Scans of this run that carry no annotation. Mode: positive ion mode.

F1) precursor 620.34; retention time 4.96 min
57.17	43
98.10	36
116.12	29
120.08	31
121.10	32
124.09	29
158.12	55
179.89	32
207.10	32
227.18	31
270.15	34
335.06	31
340.65	43
345.59	36
389.10	32
403.28	41
463.23	100
620.33	62

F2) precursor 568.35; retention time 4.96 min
116.07	52
144.10	96
153.63	34
158.12	100
177.11	34
187.69	38
201.13	78
247.06	34
291.08	32
342.37	34
355.70	32
373.81	38
431.83	34
437.25	31
473.63	33
552.22	51
566.32	33
566.83	97

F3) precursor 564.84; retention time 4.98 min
100.08	26
101.04	26
116.07	34
116.11	31
144.11	56
158.12	100
163.98	29
201.12	26
238.17	26
283.14	41
382.21	31
384.31	28
395.31	27
412.26	37
436.65	26
443.27	27
472.71	30
541.98	26

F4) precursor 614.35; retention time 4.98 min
50.95	28
104.16	32
107.05	35
128.10	28
139.12	41
158.12	100
161.09	52
168.41	31
177.07	34
186.14	29
191.10	33
192.11	27
235.09	35
320.88	29
462.40	30
552.09	29
597.15	28
611.38	28

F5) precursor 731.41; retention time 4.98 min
47.98	15
87.08	14
97.91	13
99.10	17
108.04	16
116.07	22
116.11	15
116.12	17
158.12	100
196.11	13
325.25	13
339.17	14
366.17	15
440.82	16
568.38	15
670.25	13
727.94	14
729.33	13

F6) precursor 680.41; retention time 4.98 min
88.34	23
98.10	31
100.07	20
100.10	19
116.07	27
116.12	20
122.78	21
129.11	21
137.10	18
145.08	22
158.12	100
168.10	18
210.12	20
399.42	22
402.12	19
425.99	18
496.59	19
677.44	19

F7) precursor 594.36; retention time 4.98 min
64.05	6
98.10	16
112.88	6
113.06	6
114.09	6
116.07	38
116.11	16
140.11	6
141.07	6
155.08	6
156.10	6
158.12	100
159.12	10
177.10	6
225.13	6
253.59	7
288.20	6
308.63	6

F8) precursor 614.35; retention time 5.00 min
78.74	33
109.07	31
113.06	45
119.09	71
123.12	29
133.10	30
151.07	38
158.12	100
161.10	40
165.09	32
178.13	31
189.10	68
199.14	32
207.10	39
243.14	31
247.17	29
425.18	31
614.37	56

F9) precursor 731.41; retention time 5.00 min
99.10	28
116.11	34
146.13	34
158.12	100
159.12	47
168.08	30
171.00	28
199.11	28
295.61	28
329.20	28
359.15	35
366.72	28
369.23	28
379.17	31
489.22	29
494.17	30
496.18	28
575.30	32

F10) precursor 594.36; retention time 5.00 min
81.62	11
98.10	31
116.07	33
116.11	19
128.11	12
135.20	12
142.19	11
157.10	12
158.12	100
182.77	11
201.16	12
209.09	11
239.07	13
283.12	12
311.40	11
320.07	12
354.10	13
467.29	14

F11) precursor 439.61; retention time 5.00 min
124.01	74
143.09	75
175.01	75
178.07	76
205.13	89
216.60	78
224.06	100
225.07	74
233.07	81
243.70	90
275.20	85
276.56	74
285.57	72
290.09	82
310.87	82
323.85	79
357.10	76
362.85	75

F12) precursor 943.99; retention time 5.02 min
83.53	46
158.12	90
199.11	47
201.12	58
231.09	55
260.14	54
263.14	52
311.15	51
351.12	55
360.55	57
383.24	52
400.20	53
529.18	51
588.35	51
774.90	53
862.54	54
943.97	100
944.04	51

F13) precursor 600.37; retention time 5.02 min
62.24	13
85.07	12
98.10	19
100.08	15
113.06	14
116.07	30
116.11	25
144.10	19
147.12	20
158.12	100
159.12	19
163.11	18
165.09	16
175.11	17
191.11	16
192.12	18
201.12	22
275.16	15

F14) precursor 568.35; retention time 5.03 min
81.56	18
98.10	24
102.06	14
116.07	15
144.10	100
145.10	21
158.12	70
159.12	20
169.11	16
187.11	25
192.15	16
237.12	15
257.02	17
261.17	14
279.06	14
387.15	15
418.14	15
470.58	16

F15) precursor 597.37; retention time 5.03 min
98.10	56
100.08	19
104.05	13
109.07	13
116.07	43
116.11	26
129.11	25
147.75	12
155.09	13
158.12	100
159.12	25
176.13	11
181.12	18
185.09	21
216.13	12
247.11	12
269.14	12
283.13	12

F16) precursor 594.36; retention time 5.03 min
60.88	16
98.10	17
100.07	17
114.09	15
114.12	16
116.11	32
121.69	16
128.12	17
158.12	100
173.12	15
174.11	16
201.13	17
205.06	18
255.13	16
280.06	17
304.94	16
420.22	17
474.21	19

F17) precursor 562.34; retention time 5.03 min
97.09	33
102.06	30
107.09	30
117.07	31
145.02	30
151.10	31
158.12	100
181.13	32
201.12	71
243.13	61
251.04	35
264.16	33
271.16	30
295.14	39
335.88	29
360.91	34
408.42	30
465.23	35

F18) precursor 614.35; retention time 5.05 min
113.06	39
116.07	54
121.07	32
137.10	61
145.10	32
158.12	100
161.10	36
175.11	48
179.11	30
191.11	29
195.11	32
195.13	32
197.09	29
207.11	57
209.13	45
243.14	52
281.12	38
614.37	36

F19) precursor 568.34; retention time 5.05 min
65.20	19
84.21	22
84.67	19
104.88	18
116.07	18
116.11	30
144.10	100
158.12	56
178.46	17
192.13	27
231.14	18
239.11	17
320.19	21
347.22	17
392.85	17
421.64	18
510.76	17
562.13	20

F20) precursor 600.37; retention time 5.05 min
98.10	15
116.07	25
116.11	18
135.12	14
158.12	100
159.12	17
163.11	13
173.10	16
175.11	18
195.10	16
195.13	15
201.12	13
243.07	14
320.09	14
352.73	14
477.22	14
478.42	14
487.20	13

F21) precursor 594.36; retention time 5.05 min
92.02	16
98.10	37
98.79	18
114.09	23
116.07	23
117.08	23
121.07	16
144.08	19
158.12	100
159.12	27
174.11	28
181.08	17
198.58	18
249.15	17
251.15	18
318.71	16
460.84	16
536.20	20

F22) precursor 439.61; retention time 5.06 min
50.46	62
123.98	55
132.02	57
137.07	59
140.02	56
143.00	57
156.04	57
191.01	58
219.01	60
224.07	55
231.20	80
240.00	57
245.02	58
286.56	59
319.21	57
329.17	55
335.83	60
368.88	100

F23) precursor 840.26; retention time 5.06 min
96.05	35
108.05	35
115.52	35
126.06	57
130.05	71
158.11	39
174.07	39
178.07	35
193.10	36
207.08	85
218.10	33
226.07	59
255.10	100
273.10	95
346.08	37
395.67	37
498.73	37
705.19	35

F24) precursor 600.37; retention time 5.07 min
67.98	8
116.07	18
116.10	10
116.69	8
133.09	11
135.09	8
147.12	8
158.12	100
159.12	18
163.11	13
179.11	11
191.10	12
229.13	11
246.17	8
259.16	9
279.04	9
376.37	9
598.36	9

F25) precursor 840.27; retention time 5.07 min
96.05	41
130.05	100
153.08	38
183.08	28
184.07	29
193.10	25
207.08	41
236.08	25
237.03	26
255.10	31
258.05	32
267.08	31
273.11	96
274.11	52
371.10	26
783.13	40
798.39	27
839.96	28

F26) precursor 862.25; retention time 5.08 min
96.04	34
158.12	38
189.10	36
227.05	32
233.21	31
237.01	37
251.06	43
258.13	33
261.12	36
295.08	81
324.02	38
374.13	39
415.74	38
476.16	31
715.99	32
774.19	32
775.22	37
862.26	100

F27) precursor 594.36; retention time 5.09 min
98.10	24
100.08	7
113.06	5
114.09	5
114.11	5
116.07	40
116.11	9
128.10	5
145.10	7
147.08	5
158.12	100
159.12	9
176.46	4
201.12	6
249.16	4
293.18	5
338.90	4
493.25	4

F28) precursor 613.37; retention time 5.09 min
100.08	27
113.06	24
116.07	53
124.19	23
127.09	25
133.10	21
154.78	22
156.08	23
158.12	100
162.14	25
202.11	22
234.53	24
245.57	23
260.13	22
293.10	22
461.74	22
503.13	21
598.38	22

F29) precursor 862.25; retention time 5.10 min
114.09	26
158.12	27
260.09	26
303.16	26
333.03	26
335.17	24
392.09	27
420.14	24
448.21	31
475.15	36
553.15	29
570.25	26
614.76	28
659.26	26
676.26	27
731.18	28
733.19	24
862.26	100

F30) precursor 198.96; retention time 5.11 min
47.96	54
78.29	38
101.84	40
111.64	36
118.95	46
120.96	86
121.95	40
122.95	43
131.20	36
138.96	100
140.96	93
156.96	36
157.98	34
158.97	36
174.97	91
175.98	38
176.98	71
178.93	42

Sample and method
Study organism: Actinomyces
MS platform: maXis
Study: ICBG Stuffs Upload
Repository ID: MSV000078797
